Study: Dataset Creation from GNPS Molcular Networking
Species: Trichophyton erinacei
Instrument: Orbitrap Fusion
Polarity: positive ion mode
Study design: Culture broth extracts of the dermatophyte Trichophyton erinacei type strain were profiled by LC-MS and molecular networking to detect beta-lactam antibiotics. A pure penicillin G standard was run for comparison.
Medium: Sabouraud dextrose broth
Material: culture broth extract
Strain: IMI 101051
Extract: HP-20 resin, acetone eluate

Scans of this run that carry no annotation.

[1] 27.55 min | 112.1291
84.9991:100 83.0181:12 71.0201:22 58.0231:7

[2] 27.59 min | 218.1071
201.0551:5 200.0111:13 191.0301:6 190.0480:55 189.0810:8 177.0810:9 173.1131:12 172.0901:100 162.0440:21 161.0670:8 147.1911:6 145.1361:5 144.0651:15 138.0321:10 136.0901:8 134.0600:4

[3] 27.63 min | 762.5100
745.5211:51 744.4930:100 601.4690:29 600.4771:48 583.5041:10 582.4330:32 524.2361:6 511.3270:6 510.3251:23 507.0961:6 496.2990:25 493.2101:8 492.3870:10 483.2831:16 482.3260:45 463.2820:5 346.2960:5 315.9240:7

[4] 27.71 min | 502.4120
485.3580:23 484.3780:100 483.4701:12 236.1281:10

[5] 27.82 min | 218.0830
200.1091:14 191.1021:11 190.0711:57 189.1501:6 176.9811:4 175.1111:5 173.1021:12 172.1081:100 165.9481:4 164.0371:6 162.0861:11 161.1271:8 147.0541:5 144.0141:12 138.1581:5 136.0220:6

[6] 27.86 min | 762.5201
762.5181:100 746.6360:1 745.5031:6 744.4901:12 601.5131:3 600.4291:8 583.5060:2 582.4901:4 511.2891:1 510.3270:3 492.2681:2 483.2801:3 482.3251:12 449.3080:1 346.2790:1

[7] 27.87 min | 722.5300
704.5430:6 561.5081:7 560.4410:26 545.5110:10 544.4440:25 543.4020:30 542.4750:100 530.4291:4 525.5300:19 524.4980:39 512.5400:4 496.4660:6 280.2801:8 263.2561:4 262.2201:15

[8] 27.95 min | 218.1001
201.1571:6 200.2311:26 191.1581:9 190.1501:74 189.0401:9 177.0100:6 175.1290:5 172.9821:19 172.0691:100 166.0221:5 164.0250:12 162.1221:23 147.1461:5 144.9761:4 144.0620:14 138.0250:6 133.9950:5

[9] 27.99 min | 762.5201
745.5001:41 744.5380:100 602.2241:5 601.4490:18 600.4781:69 583.3391:10 582.4221:38 511.3321:11 510.2981:21 493.2621:5 492.2220:14 483.2200:26 482.2761:81 346.2031:10

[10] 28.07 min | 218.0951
200.0750:12 191.0691:9 190.1061:54 189.0501:10 177.0931:7 173.1030:21 172.1011:100 166.0380:10 164.0570:7 161.0760:6 148.0401:5 147.0781:6 144.0141:17 138.0020:8 136.0290:7

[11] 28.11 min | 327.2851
128.1051:11 127.1201:100 109.1211:15

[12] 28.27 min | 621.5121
566.3770:5 565.4700:100 344.3840:9 343.1651:39 304.9350:5 304.0840:6 303.1121:34 285.1850:5

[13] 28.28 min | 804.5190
746.4140:41 745.4290:100 622.4710:26 621.4661:50

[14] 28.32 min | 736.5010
718.4700:5 575.4821:5 574.5140:48 559.6151:4 558.5370:30 557.4920:12 556.4320:100 539.4570:13 538.4871:85 526.5010:5 510.4751:7 394.3241:7 376.3021:5 280.2631:11 276.2550:17 259.2451:6

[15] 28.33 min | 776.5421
776.5341:100 759.5081:5 758.4700:11 615.4891:3 614.5081:7 597.4590:2 596.4531:5 525.2531:1 524.2460:3 508.3391:1 507.3430:1 506.2870:2 497.2151:3 496.2941:10 463.2901:1 346.2700:1

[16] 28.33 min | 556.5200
539.4890:32 538.4941:100 511.5110:5 510.4961:16 280.2970:8 277.2750:6 276.2541:28 259.2761:10

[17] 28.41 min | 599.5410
543.4241:14 525.4731:20 507.5421:7 337.2410:12 320.2081:7 319.2540:83 301.2620:8 263.9390:11 263.2421:100 249.1340:9 245.2140:30 235.2191:5 213.2371:6 207.1531:5 189.1801:6 185.1341:5 177.1971:5 175.1231:6

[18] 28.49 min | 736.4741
718.5260:5 574.5050:46 558.5020:28 556.4771:100 539.4330:4 538.4670:90 510.4980:6 394.3741:10 376.3891:6 280.2740:11 276.2700:14 259.2061:6

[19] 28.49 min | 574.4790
557.4140:4 556.5151:100 544.4921:4 538.4341:20 394.3200:6 277.1981:6 276.2281:4 259.1760:7

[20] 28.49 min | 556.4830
539.4871:34 538.5110:100 511.4960:5 510.5161:14 280.2471:7 277.3000:6 276.2921:25 259.1871:10

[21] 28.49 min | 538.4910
538.4901:35 521.4391:6 511.4880:6 510.5010:15 280.2631:13 277.1950:26 276.2491:100 259.2411:12

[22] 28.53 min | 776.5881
759.5261:43 758.5010:100 615.4250:30 614.5020:67 597.4921:17 596.4911:43 525.3070:9 524.3121:27 507.2480:7 506.2610:17 497.3191:36 496.3101:89 478.4120:4 463.3050:8 346.1711:8

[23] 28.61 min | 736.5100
718.5181:7 575.5041:7 574.5231:39 559.4800:10 558.4691:27 557.4710:24 556.4490:100 544.4640:4 539.4890:26 538.4771:87 510.5551:7 394.3121:10 376.2951:5 280.2470:13 276.2480:17 259.2410:5

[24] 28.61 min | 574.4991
556.4880:100 538.4941:22 394.3151:7 376.2531:4 280.2401:13 276.2511:6 259.2161:8

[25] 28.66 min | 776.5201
776.5220:100 760.5210:1 759.5261:6 758.5140:12 616.3791:1 615.4641:5 614.4750:10 597.4901:3 596.5130:5 578.4371:1 525.2870:2 524.3300:4 507.3641:1 506.2401:2 497.2851:3 496.3361:12 463.2801:1 346.2631:2

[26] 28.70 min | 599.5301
543.5021:9 525.4030:15 507.3621:6 337.2551:6 335.2811:6 320.2231:9 319.2440:75 301.2381:8 264.1861:10 263.2180:100 245.2141:20 235.1021:5 221.1691:7 213.2711:5 191.2041:6 189.1131:7 177.1911:5 175.1380:9

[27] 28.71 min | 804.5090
746.4191:38 745.4100:100 622.4450:27 621.4641:49

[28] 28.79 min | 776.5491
776.5541:100 759.5041:6 758.4901:11 656.4261:1 615.4810:4 614.5281:8 597.4490:2 596.4891:5 525.2491:1 524.2720:3 507.3360:1 506.3411:1 497.3011:3 496.3400:10 463.3091:1 346.2491:1

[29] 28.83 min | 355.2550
156.1071:9 155.1141:100 137.0811:13 127.0411:76

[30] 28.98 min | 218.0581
200.0221:19 199.0621:6 191.0271:7 190.0551:55 189.0580:4 188.1471:4 176.9451:7 172.9650:15 172.0670:100 166.0201:7 164.0181:14 162.1061:15 161.1301:5 146.9390:9 145.0781:5 144.0810:16 137.9850:6 136.0730:7

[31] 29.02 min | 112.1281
85.0531:100 83.0371:10 71.0051:17 58.0271:6

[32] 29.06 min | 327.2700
128.0841:10 127.1101:100 109.1091:13

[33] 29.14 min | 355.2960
156.0410:16 155.0721:100 127.1081:62 109.0480:6

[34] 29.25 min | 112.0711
85.0601:100 83.0171:12 70.9991:21 57.9861:8

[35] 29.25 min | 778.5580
778.5660:100 761.4850:2 760.5021:2 618.5420:1 617.6581:3 616.4841:7 599.4951:4 598.4670:6 524.2750:1 506.3450:1 497.2981:3 496.2771:10 463.2570:1 348.3391:1

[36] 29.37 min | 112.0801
85.0971:100 83.1011:11 70.9751:18 57.9211:5

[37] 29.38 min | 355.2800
156.0710:4 155.0661:100 137.1251:5 128.0501:5 127.1151:90

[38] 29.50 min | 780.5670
722.3890:42 721.4330:100 598.4230:22 597.4320:46

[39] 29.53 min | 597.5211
542.5251:37 541.4321:100 456.1310:5 413.3120:9 303.2141:29 301.1710:7 273.0640:13

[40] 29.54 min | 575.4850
557.1540:11 520.6121:9 515.4010:8 501.4390:16 361.6811:18 319.2431:88 313.3030:11 301.1990:18 265.2050:8 264.2420:9 263.2300:100 245.2201:28 240.2051:12 239.2151:94 189.1650:13 177.0151:12 175.0890:22 163.1411:12

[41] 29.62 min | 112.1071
85.0491:100 83.0531:11 71.0191:18 58.0111:7

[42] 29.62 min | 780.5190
722.4360:39 721.4460:100 598.4340:21 597.4360:49

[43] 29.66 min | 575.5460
519.4581:11 502.4791:7 501.4150:31 320.2541:17 319.3060:54 313.2731:11 264.2601:12 263.2601:100 245.2350:26 240.2371:10 239.2130:94 235.1681:10 221.2531:11 193.2101:5 177.0371:11 175.1361:17 173.0130:5 171.1441:8

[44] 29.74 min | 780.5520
722.4211:42 721.4321:100 598.4580:23 597.4431:44

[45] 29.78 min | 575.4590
519.4941:6 502.4191:10 501.4521:25 483.4460:10 335.2710:7 320.2190:13 319.3101:82 297.3411:6 264.1740:24 263.2021:100 249.1191:5 246.1361:8 245.1830:30 240.1891:12 239.1891:71 221.2741:12 189.1201:8 175.0791:15

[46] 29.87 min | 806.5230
748.4620:42 747.4691:100 624.4520:27 623.4760:49

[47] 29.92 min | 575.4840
502.5171:6 501.4051:19 483.2540:5 320.0160:5 319.2650:58 301.2090:8 297.3030:7 264.1790:10 263.2421:100 249.2160:9 245.2381:30 239.2201:77 235.2120:6 221.1470:14 217.2251:6 189.1470:5 177.0821:6 175.1591:17

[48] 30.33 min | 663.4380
608.3151:12 607.3171:100 552.2361:5 551.2950:41 495.2620:5

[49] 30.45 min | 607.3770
552.3470:30 551.3181:100 496.2881:11 495.2551:31

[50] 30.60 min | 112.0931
85.0451:100 83.0681:10 70.9821:19 58.0121:7

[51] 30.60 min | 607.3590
552.2900:24 551.3460:100 496.2411:9 495.2121:25

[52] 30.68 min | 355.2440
156.0380:4 155.1131:100 137.0971:10 127.9770:7 127.0571:81 109.1310:11

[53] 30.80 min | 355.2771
156.1120:10 155.1691:100 137.1521:6 127.1461:96

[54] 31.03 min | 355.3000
155.0811:100 137.1550:13 128.0291:5 127.1081:85 109.1481:6

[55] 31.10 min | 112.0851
85.0771:100 83.0581:10 70.9761:19 58.0651:6

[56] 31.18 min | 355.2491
156.0851:6 155.1001:100 137.0911:11 127.1151:76 109.1161:10

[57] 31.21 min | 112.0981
84.9981:100 83.0421:11 71.0251:19 57.9331:7

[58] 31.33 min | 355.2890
156.0800:8 155.1091:100 137.1201:8 128.1131:7 127.0811:78 109.1310:15

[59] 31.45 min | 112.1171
85.0551:100 83.0291:10 57.9671:6

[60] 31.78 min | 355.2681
155.9641:6 155.0971:100 137.0250:15 127.1511:73 109.1110:10

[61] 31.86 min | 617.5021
600.4650:38 599.4421:100 561.4290:4 547.4700:4 544.4681:7 543.4760:20 533.4141:6 526.4921:9 525.4410:23 519.4001:9 505.3780:8 491.4191:5 339.2620:5 337.2390:7 335.3501:4

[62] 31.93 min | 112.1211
85.0991:100 83.0241:10 71.0411:18 57.9921:8

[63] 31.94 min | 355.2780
156.1121:10 155.0901:100 137.1720:10 128.1060:5 127.1251:66 109.0631:8

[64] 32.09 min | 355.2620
155.1241:100 137.0650:12 127.1051:66 109.1140:6

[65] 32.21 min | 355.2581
155.1271:100 137.1651:13 127.0501:69 109.1091:7

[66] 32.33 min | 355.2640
156.1801:8 155.1071:100 137.1020:10 128.1201:6 127.1171:81 109.0951:9

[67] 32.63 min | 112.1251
85.0431:100 83.0371:10 71.0551:16 57.9891:7

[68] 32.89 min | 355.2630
155.9201:12 155.0941:100 137.1250:9 128.1080:4 127.1391:82 109.0670:6

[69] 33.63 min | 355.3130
156.0701:11 155.0831:100 137.1001:15 128.0231:8 127.1301:80 109.0681:8

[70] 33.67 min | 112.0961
85.0741:100 83.0361:11 71.0871:19 57.9941:7

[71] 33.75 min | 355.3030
156.1571:7 155.1241:100 128.0870:6 127.1411:97 109.0991:8

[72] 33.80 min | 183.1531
156.1641:6 139.1501:6 138.0931:100 127.1211:16 70.0241:7

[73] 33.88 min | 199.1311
181.1101:21 172.1201:5 171.0791:25 154.1780:24 153.1211:43 143.0841:16 136.1271:54 86.0301:100 67.9501:5

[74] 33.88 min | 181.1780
154.0491:11 153.1270:100 136.1291:7 113.1101:16 86.1211:54 70.0491:14 68.0091:5
